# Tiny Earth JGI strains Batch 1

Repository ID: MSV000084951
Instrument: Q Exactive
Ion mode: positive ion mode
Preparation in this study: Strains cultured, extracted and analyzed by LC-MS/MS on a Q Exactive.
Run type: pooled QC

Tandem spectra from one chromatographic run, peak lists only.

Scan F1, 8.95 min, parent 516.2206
{70.0667, 100}
{71.0701, 5}
{72.0823, 21}
{84.0461, 6}
{86.0981, 13}
{110.0731, 19}
{116.0724, 7}
{120.0826, 9}
{136.0775, 5}
{183.1516, 3}
{217.1362, 4}
{223.1579, 4}
{229.1573, 6}
{230.1162, 7}
{245.1159, 4}
{251.1529, 5}

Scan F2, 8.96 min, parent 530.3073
{70.0668, 100}
{71.0701, 4}
{72.0824, 22}
{84.0462, 7}
{86.0982, 11}
{110.0732, 17}
{116.0726, 7}
{120.0828, 10}
{136.0778, 6}
{171.1517, 4}
{183.1519, 5}
{217.1367, 5}
{223.1585, 4}
{229.1578, 6}
{230.1167, 10}
{245.1165, 8}
{251.1536, 4}

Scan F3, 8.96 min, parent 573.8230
{70.0668, 100}
{71.0701, 4}
{72.0824, 21}
{84.0462, 7}
{86.0982, 11}
{98.0619, 3}
{110.0732, 4}
{116.0726, 5}
{120.0828, 10}
{136.0777, 6}
{171.1517, 3}
{183.1519, 5}
{217.1366, 5}
{229.1578, 7}
{230.1166, 7}
{245.1165, 5}

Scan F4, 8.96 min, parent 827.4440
{70.0668, 100}
{71.0701, 4}
{72.0824, 9}
{84.0462, 5}
{86.0982, 11}
{98.0619, 6}
{101.0728, 6}
{110.0732, 6}
{115.0886, 5}
{120.0828, 19}
{126.0570, 5}
{136.0777, 3}
{155.0838, 5}
{169.1361, 5}
{183.1520, 6}
{195.1158, 4}
{199.1107, 6}
{215.1421, 8}
{217.1367, 13}
{226.1218, 6}
{227.1059, 8}
{229.1579, 4}
{245.1318, 9}
{342.1857, 4}
{344.1859, 9}

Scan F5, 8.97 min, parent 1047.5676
{84.0461, 18}
{86.0982, 46}
{98.0619, 21}
{101.0728, 25}
{110.0732, 14}
{120.0828, 100}
{126.0570, 28}
{136.0777, 27}
{155.0838, 50}
{167.1204, 14}
{169.1361, 14}
{183.1520, 65}
{195.1158, 25}
{209.0952, 13}
{211.1472, 17}
{217.1367, 72}
{226.1219, 24}
{229.1580, 25}
{230.1168, 43}
{233.1318, 34}
{245.1169, 20}
{245.1319, 70}
{252.1378, 26}
{261.1270, 29}
{337.2280, 62}
{342.1859, 43}
{365.2233, 39}
{427.2768, 17}
{428.2199, 14}
{455.2715, 26}
{583.3316, 30}
{594.3326, 31}
{781.4704, 22}
{827.4401, 51}
{828.4431, 24}
{1047.5609, 13}

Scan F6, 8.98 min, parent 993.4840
{70.0668, 100}
{71.0701, 5}
{72.0824, 8}
{84.0462, 6}
{86.0982, 15}
{98.0619, 6}
{101.0728, 7}
{110.0732, 5}
{115.0886, 5}
{120.0828, 30}
{126.0570, 7}
{136.0777, 12}
{155.0838, 22}
{183.1520, 23}
{195.1158, 7}
{211.1472, 6}
{217.1367, 24}
{226.1219, 8}
{229.1580, 10}
{230.1168, 13}
{233.1318, 11}
{245.1171, 6}
{245.1318, 21}
{252.1378, 9}
{261.1270, 9}
{263.1428, 5}
{337.2280, 21}
{342.1859, 12}
{365.2232, 13}
{428.2197, 5}
{455.2714, 7}
{583.3314, 8}
{594.3325, 8}
{781.4701, 6}
{827.4396, 14}
{828.4426, 6}

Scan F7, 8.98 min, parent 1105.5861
{84.0461, 14}
{86.0982, 34}
{98.0619, 21}
{101.0728, 18}
{120.0828, 100}
{126.0570, 25}
{136.0778, 21}
{155.0838, 46}
{167.1204, 14}
{183.1520, 55}
{195.1158, 25}
{209.0952, 12}
{211.1472, 13}
{217.1367, 74}
{226.1219, 17}
{229.1580, 17}
{230.1168, 37}
{233.1318, 24}
{233.1681, 12}
{245.1171, 20}
{245.1318, 69}
{252.1378, 23}
{261.1271, 21}
{337.2280, 52}
{342.1859, 44}
{358.2173, 13}
{365.2233, 33}
{427.2767, 17}
{455.2715, 27}
{472.2982, 13}
{583.3317, 31}
{594.3326, 29}
{781.4705, 24}
{827.4400, 57}
{828.4431, 27}
{1100.5906, 12}

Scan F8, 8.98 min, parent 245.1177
{70.0667, 100}
{71.0700, 4}
{72.0823, 20}
{86.0981, 14}
{110.0731, 10}
{116.0724, 31}
{118.0881, 6}
{120.0826, 4}
{136.0776, 4}
{171.1515, 13}
{199.1468, 11}
{223.1582, 4}
{229.1575, 21}
{230.1164, 21}
{245.1162, 40}

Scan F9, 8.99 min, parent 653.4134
{70.0669, 100}
{71.0702, 4}
{72.0825, 13}
{84.0462, 5}
{84.0826, 3}
{86.0983, 14}
{98.0620, 4}
{101.0729, 5}
{104.0548, 3}
{110.0733, 10}
{115.0886, 4}
{120.0828, 14}
{136.0778, 4}
{183.1520, 5}
{215.1422, 5}
{217.1367, 5}
{226.1219, 4}
{229.1579, 9}
{230.1167, 5}
{245.1319, 3}

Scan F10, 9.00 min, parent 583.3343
{70.0668, 100}
{71.0701, 4}
{72.0824, 19}
{84.0462, 6}
{86.0982, 10}
{98.0619, 3}
{110.0732, 4}
{116.0726, 5}
{120.0827, 11}
{136.0777, 7}
{183.1519, 5}
{217.1365, 5}
{229.1577, 6}
{230.1166, 8}
{245.1164, 4}

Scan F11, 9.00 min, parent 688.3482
{56.0510, 3}
{70.0668, 100}
{71.0701, 4}
{72.0824, 12}
{84.0461, 6}
{86.0981, 13}
{98.0618, 4}
{101.0728, 5}
{104.0547, 3}
{110.0731, 11}
{115.0885, 5}
{120.0827, 14}
{136.0776, 4}
{183.1518, 6}
{215.1420, 7}
{217.1365, 6}
{226.1216, 6}
{227.1057, 4}
{229.1577, 12}
{230.1165, 5}
{244.1323, 4}
{245.1316, 4}
{344.1854, 4}

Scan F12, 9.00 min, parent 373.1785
{70.0667, 100}
{71.0700, 4}
{72.0823, 24}
{84.0460, 5}
{86.0981, 15}
{110.0730, 16}
{116.0723, 14}
{120.0825, 6}
{136.0775, 5}
{171.1514, 7}
{223.1580, 4}
{229.1573, 8}
{230.1161, 12}
{245.1160, 15}
{251.1529, 7}

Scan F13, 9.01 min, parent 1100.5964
{84.0463, 16}
{86.0983, 41}
{98.0620, 21}
{101.0730, 22}
{120.0830, 100}
{126.0572, 25}
{136.0780, 27}
{155.0840, 58}
{183.1523, 76}
{195.1161, 27}
{211.1476, 17}
{217.1370, 77}
{226.1222, 24}
{229.1584, 25}
{230.1172, 52}
{233.1322, 33}
{245.1173, 19}
{245.1323, 73}
{252.1382, 32}
{261.1275, 30}
{337.2286, 82}
{338.2319, 15}
{342.1865, 45}
{365.2239, 51}
{427.2776, 18}
{428.2206, 18}
{455.2723, 31}
{472.2992, 15}
{583.3327, 37}
{594.3338, 52}
{595.3373, 17}
{781.4722, 28}
{827.4418, 61}
{828.4448, 28}
{838.4576, 15}
{1100.5927, 23}

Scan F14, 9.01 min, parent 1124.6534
{84.0462, 18}
{86.0983, 43}
{98.0620, 22}
{101.0729, 21}
{110.0733, 14}
{120.0829, 100}
{126.0571, 24}
{136.0779, 34}
{155.0839, 77}
{183.1522, 87}
{195.1159, 25}
{211.1474, 18}
{217.1369, 81}
{226.1221, 22}
{229.1582, 26}
{230.1171, 57}
{233.1320, 35}
{235.1476, 15}
{240.1743, 16}
{245.1173, 15}
{245.1321, 70}
{252.1380, 36}
{261.1273, 28}
{337.2284, 82}
{342.1862, 38}
{365.2236, 50}
{427.2775, 15}
{428.2202, 14}
{455.2720, 23}
{583.3322, 25}
{594.3332, 46}
{595.3364, 15}
{781.4715, 18}
{827.4412, 43}
{828.4440, 20}
{1100.5924, 18}

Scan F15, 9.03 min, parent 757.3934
{56.0510, 3}
{70.0668, 100}
{71.0701, 4}
{72.0824, 12}
{84.0461, 7}
{86.0981, 12}
{98.0618, 5}
{101.0727, 7}
{104.0547, 4}
{110.0731, 16}
{115.0885, 6}
{120.0827, 15}
{136.0776, 4}
{155.0837, 4}
{169.1359, 4}
{183.1518, 7}
{195.1156, 4}
{211.1470, 3}
{215.1420, 8}
{217.1365, 5}
{223.1584, 4}
{226.1216, 8}
{229.1577, 16}
{235.1220, 3}
{244.1323, 4}
{245.1319, 4}
{251.1535, 4}

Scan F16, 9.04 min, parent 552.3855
{70.0667, 100}
{71.0700, 4}
{72.0823, 18}
{84.0461, 5}
{86.0981, 13}
{110.0731, 4}
{116.0724, 8}
{120.0826, 9}
{136.0775, 8}
{155.0836, 3}
{183.1517, 5}
{215.1417, 4}
{217.1363, 3}
{229.1575, 9}
{230.1163, 8}

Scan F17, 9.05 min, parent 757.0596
{56.0511, 3}
{70.0668, 100}
{71.0701, 4}
{72.0824, 12}
{84.0462, 7}
{86.0982, 11}
{98.0619, 5}
{101.0728, 7}
{104.0547, 4}
{110.0732, 16}
{115.0886, 6}
{120.0827, 15}
{136.0777, 4}
{155.0838, 4}
{169.1360, 4}
{183.1520, 7}
{195.1157, 4}
{215.1421, 8}
{217.1366, 5}
{226.1218, 7}
{229.1579, 14}
{244.1325, 4}
{245.1321, 3}
{251.1537, 3}

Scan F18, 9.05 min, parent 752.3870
{56.0511, 4}
{70.0668, 100}
{71.0701, 4}
{72.0824, 13}
{84.0461, 7}
{86.0982, 11}
{98.0619, 5}
{101.0728, 7}
{104.0547, 4}
{110.0732, 15}
{115.0885, 6}
{120.0827, 16}
{136.0777, 4}
{155.0838, 4}
{169.1360, 4}
{183.1519, 7}
{195.1157, 3}
{215.1420, 8}
{217.1366, 4}
{226.1217, 8}
{229.1578, 12}
{244.1324, 4}

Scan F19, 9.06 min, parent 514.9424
{70.0668, 100}
{71.0701, 4}
{72.0824, 18}
{84.0461, 5}
{86.0982, 14}
{110.0732, 23}
{116.0725, 9}
{120.0827, 9}
{136.0777, 7}
{183.1518, 5}
{215.1419, 4}
{217.1364, 4}
{223.1582, 5}
{229.1576, 10}
{230.1165, 8}
{251.1533, 6}

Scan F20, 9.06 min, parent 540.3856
{70.0668, 100}
{71.0701, 5}
{72.0824, 18}
{84.0461, 5}
{86.0981, 14}
{110.0731, 4}
{116.0725, 9}
{120.0827, 9}
{136.0776, 8}
{155.0837, 3}
{183.1518, 5}
{215.1419, 4}
{217.1365, 4}
{229.1576, 10}
{230.1165, 10}

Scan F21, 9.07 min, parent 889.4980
{70.0669, 100}
{71.0702, 5}
{72.0825, 8}
{84.0462, 5}
{86.0983, 13}
{98.0620, 4}
{101.0729, 6}
{110.0733, 7}
{115.0886, 5}
{120.0829, 18}
{126.0571, 5}
{127.0887, 5}
{136.0779, 10}
{155.0839, 17}
{169.1362, 10}
{183.1521, 16}
{195.1160, 4}
{197.1316, 4}
{211.1474, 5}
{215.1423, 7}
{217.1369, 14}
{226.1221, 8}
{227.1062, 4}
{229.1581, 14}
{230.1170, 8}
{233.1320, 7}
{244.1328, 8}
{245.1319, 10}
{252.1380, 6}
{261.1272, 7}
{263.1431, 4}
{337.2282, 12}
{365.2235, 9}
{383.2344, 5}
{428.2202, 4}
{594.3326, 5}

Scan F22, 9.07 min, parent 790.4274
{56.0511, 3}
{70.0668, 100}
{71.0701, 5}
{72.0824, 11}
{84.0462, 7}
{86.0982, 12}
{98.0619, 5}
{101.0728, 7}
{104.0547, 4}
{110.0732, 13}
{115.0886, 6}
{120.0828, 14}
{136.0777, 4}
{155.0838, 5}
{169.1361, 5}
{183.1520, 7}
{195.1158, 3}
{215.1421, 8}
{217.1367, 5}
{226.1218, 8}
{229.1579, 10}
{244.1325, 4}
{245.1321, 3}

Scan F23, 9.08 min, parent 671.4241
{56.0511, 3}
{70.0668, 100}
{71.0701, 4}
{72.0824, 14}
{84.0462, 6}
{84.0825, 3}
{86.0982, 14}
{98.0619, 4}
{101.0728, 6}
{104.0547, 4}
{110.0732, 11}
{115.0886, 5}
{116.0726, 3}
{120.0827, 14}
{136.0777, 6}
{155.0838, 4}
{183.1519, 6}
{215.1421, 5}
{217.1366, 4}
{226.1217, 5}
{229.1578, 13}
{230.1167, 3}
{244.1324, 4}

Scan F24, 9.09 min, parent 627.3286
{70.0668, 100}
{71.0701, 4}
{72.0824, 16}
{84.0461, 5}
{86.0981, 11}
{101.0727, 3}
{110.0731, 6}
{116.0725, 4}
{120.0827, 10}
{136.0776, 8}
{155.0836, 5}
{183.1518, 7}
{215.1419, 4}
{217.1365, 4}
{226.1216, 3}
{229.1576, 8}
{230.1165, 8}

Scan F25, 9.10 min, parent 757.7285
{56.0511, 3}
{70.0669, 100}
{71.0702, 5}
{72.0825, 13}
{84.0463, 8}
{86.0983, 11}
{98.0620, 5}
{101.0729, 7}
{104.0548, 4}
{110.0733, 14}
{115.0887, 5}
{120.0829, 13}
{136.0779, 3}
{155.0840, 3}
{183.1521, 4}
{215.1423, 5}
{226.1219, 5}
{229.1580, 10}

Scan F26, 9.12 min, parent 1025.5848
{72.0826, 24}
{84.0463, 21}
{86.0983, 55}
{98.0620, 18}
{101.0730, 27}
{110.0734, 30}
{115.0887, 22}
{120.0830, 72}
{126.0572, 19}
{136.0780, 38}
{155.0840, 78}
{169.1364, 17}
{183.1523, 100}
{195.1161, 18}
{211.1476, 27}
{212.1064, 18}
{217.1371, 68}
{226.1223, 46}
{227.1064, 18}
{229.1583, 50}
{230.1172, 66}
{233.1322, 46}
{235.1225, 19}
{240.1744, 17}
{244.1329, 20}
{245.1322, 48}
{252.1382, 42}
{261.1274, 40}
{263.1433, 20}
{337.2285, 97}
{338.2319, 17}
{365.2238, 63}
{376.1924, 17}
{428.2206, 21}
{527.2904, 18}
{594.3335, 45}

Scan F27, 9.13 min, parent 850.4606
{70.0669, 100}
{71.0702, 4}
{72.0825, 7}
{84.0462, 5}
{86.0983, 12}
{98.0620, 4}
{101.0729, 5}
{110.0733, 6}
{115.0887, 6}
{120.0829, 13}
{126.0571, 3}
{127.0887, 4}
{136.0779, 8}
{155.0840, 11}
{169.1363, 6}
{183.1522, 10}
{195.1160, 3}
{211.1474, 4}
{215.1424, 10}
{217.1369, 8}
{226.1221, 9}
{229.1582, 13}
{230.1170, 5}
{233.1320, 4}
{244.1328, 4}
{245.1320, 5}
{261.1272, 4}
{337.2282, 5}
{365.2235, 4}
{383.2342, 4}

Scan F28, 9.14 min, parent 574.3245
{70.0667, 100}
{71.0700, 4}
{72.0823, 18}
{84.0461, 5}
{86.0981, 14}
{101.0727, 3}
{110.0731, 5}
{116.0724, 6}
{120.0826, 10}
{136.0776, 8}
{155.0836, 5}
{183.1517, 6}
{215.1418, 4}
{217.1364, 4}
{226.1215, 3}
{229.1575, 10}
{230.1164, 8}

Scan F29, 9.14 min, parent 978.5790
{70.0669, 100}
{71.0702, 4}
{72.0825, 8}
{84.0462, 5}
{86.0983, 13}
{101.0729, 6}
{110.0733, 7}
{115.0887, 6}
{120.0829, 17}
{126.0572, 4}
{127.0887, 4}
{136.0779, 12}
{155.0840, 23}
{169.1362, 4}
{183.1522, 26}
{211.1475, 6}
{217.1370, 19}
{226.1221, 11}
{227.1063, 6}
{229.1582, 14}
{230.1170, 11}
{233.1320, 10}
{235.1476, 5}
{240.1743, 4}
{244.1328, 5}
{245.1320, 12}
{252.1380, 10}
{261.1273, 10}
{263.1431, 6}
{326.2122, 4}
{337.2283, 23}
{338.2316, 4}
{365.2236, 15}
{376.1921, 4}
{428.2202, 7}
{594.3331, 9}

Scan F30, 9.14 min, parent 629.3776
{70.0668, 100}
{71.0701, 4}
{72.0824, 17}
{84.0461, 5}
{86.0981, 11}
{98.0618, 3}
{101.0728, 4}
{110.0731, 6}
{115.0885, 3}
{116.0725, 5}
{120.0827, 11}
{136.0777, 8}
{155.0837, 5}
{183.1518, 6}
{215.1420, 4}
{217.1365, 4}
{226.1217, 4}
{229.1577, 9}
{230.1165, 6}

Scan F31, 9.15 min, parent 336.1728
{70.0667, 100}
{71.0700, 5}
{72.0823, 18}
{86.0981, 22}
{110.0731, 14}
{116.0724, 29}
{118.0881, 6}
{120.0826, 8}
{136.0775, 9}
{171.1515, 3}
{183.1517, 4}
{205.1211, 6}
{215.1418, 5}
{217.1364, 4}
{223.1582, 5}
{227.1056, 3}
{229.1576, 23}
{230.1164, 31}
{235.1470, 4}
{244.1322, 6}
{245.1317, 3}
{251.1533, 9}
{263.1422, 4}

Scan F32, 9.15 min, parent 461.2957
{70.0668, 100}
{71.0702, 4}
{72.0825, 20}
{84.0462, 4}
{86.0982, 20}
{101.0728, 3}
{110.0732, 14}
{116.0726, 17}
{118.0883, 4}
{120.0828, 10}
{136.0778, 11}
{155.0838, 4}
{183.1520, 7}
{205.1214, 5}
{211.1472, 4}
{215.1422, 6}
{217.1368, 5}
{223.1586, 5}
{226.1219, 4}
{229.1579, 17}
{230.1168, 21}
{235.1474, 3}
{244.1326, 4}
{245.1321, 4}
{251.1537, 7}

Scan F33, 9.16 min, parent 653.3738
{70.0668, 100}
{71.0701, 4}
{72.0824, 14}
{84.0461, 5}
{84.0825, 3}
{86.0981, 13}
{98.0618, 3}
{101.0727, 5}
{104.0547, 4}
{110.0731, 10}
{115.0885, 4}
{116.0725, 4}
{120.0826, 14}
{136.0776, 6}
{155.0837, 5}
{183.1518, 8}
{205.1211, 3}
{211.1470, 3}
{215.1419, 7}
{217.1365, 4}
{226.1216, 6}
{229.1577, 15}
{230.1165, 4}
{244.1323, 4}

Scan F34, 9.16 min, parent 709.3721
{56.0511, 3}
{70.0668, 100}
{71.0701, 4}
{72.0824, 13}
{84.0462, 7}
{86.0982, 12}
{98.0619, 4}
{101.0728, 6}
{104.0547, 4}
{110.0732, 10}
{115.0885, 5}
{120.0827, 13}
{136.0777, 4}
{155.0838, 4}
{183.1519, 6}
{215.1420, 5}
{217.1366, 3}
{226.1217, 6}
{229.1578, 14}
{244.1324, 3}

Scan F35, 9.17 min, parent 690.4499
{56.0512, 3}
{70.0669, 100}
{71.0703, 5}
{72.0826, 13}
{84.0463, 6}
{84.0827, 3}
{86.0984, 13}
{98.0621, 3}
{101.0730, 5}
{104.0549, 4}
{110.0734, 9}
{115.0887, 4}
{120.0830, 12}
{136.0780, 4}
{155.0840, 4}
{183.1522, 4}
{215.1423, 4}
{226.1220, 4}
{229.1581, 9}

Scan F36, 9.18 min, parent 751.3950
{56.0510, 3}
{70.0668, 100}
{71.0701, 4}
{72.0824, 13}
{84.0461, 7}
{86.0981, 11}
{98.0619, 5}
{101.0728, 7}
{104.0547, 4}
{110.0731, 13}
{115.0885, 6}
{118.0882, 3}
{120.0827, 17}
{136.0777, 6}
{155.0837, 5}
{183.1519, 6}
{195.1156, 3}
{205.1212, 3}
{215.1420, 6}
{217.1366, 4}
{226.1217, 7}
{229.1577, 15}
{244.1324, 4}

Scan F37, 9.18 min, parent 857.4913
{70.0669, 100}
{71.0702, 5}
{72.0825, 7}
{84.0462, 5}
{86.0983, 12}
{98.0620, 4}
{101.0729, 5}
{110.0733, 5}
{115.0886, 5}
{120.0829, 14}
{126.0571, 3}
{127.0887, 5}
{136.0778, 10}
{155.0839, 13}
{169.1362, 5}
{183.1521, 9}
{215.1423, 8}
{217.1368, 8}
{226.1220, 7}
{229.1581, 15}
{230.1169, 4}
{233.1319, 5}
{244.1327, 5}
{245.1319, 5}
{261.1271, 4}
{337.2281, 4}
{365.2231, 3}
{383.2340, 5}

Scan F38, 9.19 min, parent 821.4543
{70.0668, 100}
{71.0701, 5}
{72.0824, 11}
{84.0461, 7}
{86.0982, 11}
{98.0619, 5}
{101.0728, 7}
{104.0547, 3}
{110.0732, 9}
{115.0885, 7}
{120.0827, 16}
{126.0569, 4}
{127.0886, 4}
{136.0777, 7}
{155.0838, 9}
{169.1360, 5}
{183.1519, 8}
{195.1157, 3}
{215.1420, 8}
{217.1366, 7}
{226.1217, 9}
{227.1059, 3}
{229.1578, 13}
{230.1166, 3}
{233.1316, 4}
{244.1324, 4}
{245.1316, 4}
{261.1269, 3}
{337.2276, 3}
{383.2337, 4}

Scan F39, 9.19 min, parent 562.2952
{70.0667, 100}
{71.0700, 4}
{72.0823, 16}
{84.0461, 4}
{86.0981, 16}
{101.0727, 3}
{110.0731, 4}
{116.0724, 8}
{120.0826, 9}
{136.0776, 8}
{155.0836, 5}
{183.1517, 6}
{215.1418, 3}
{217.1364, 4}
{229.1575, 14}
{230.1164, 9}

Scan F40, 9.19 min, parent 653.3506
{70.0668, 100}
{71.0701, 4}
{72.0824, 14}
{84.0461, 5}
{84.0825, 3}
{86.0981, 13}
{98.0618, 3}
{101.0727, 5}
{104.0547, 4}
{110.0731, 9}
{115.0885, 4}
{116.0725, 4}
{120.0827, 14}
{136.0777, 7}
{155.0837, 5}
{183.1518, 7}
{205.1212, 3}
{215.1420, 6}
{217.1365, 5}
{226.1217, 6}
{229.1577, 18}
{230.1166, 4}
{244.1323, 5}
{245.1318, 3}
{383.2332, 3}
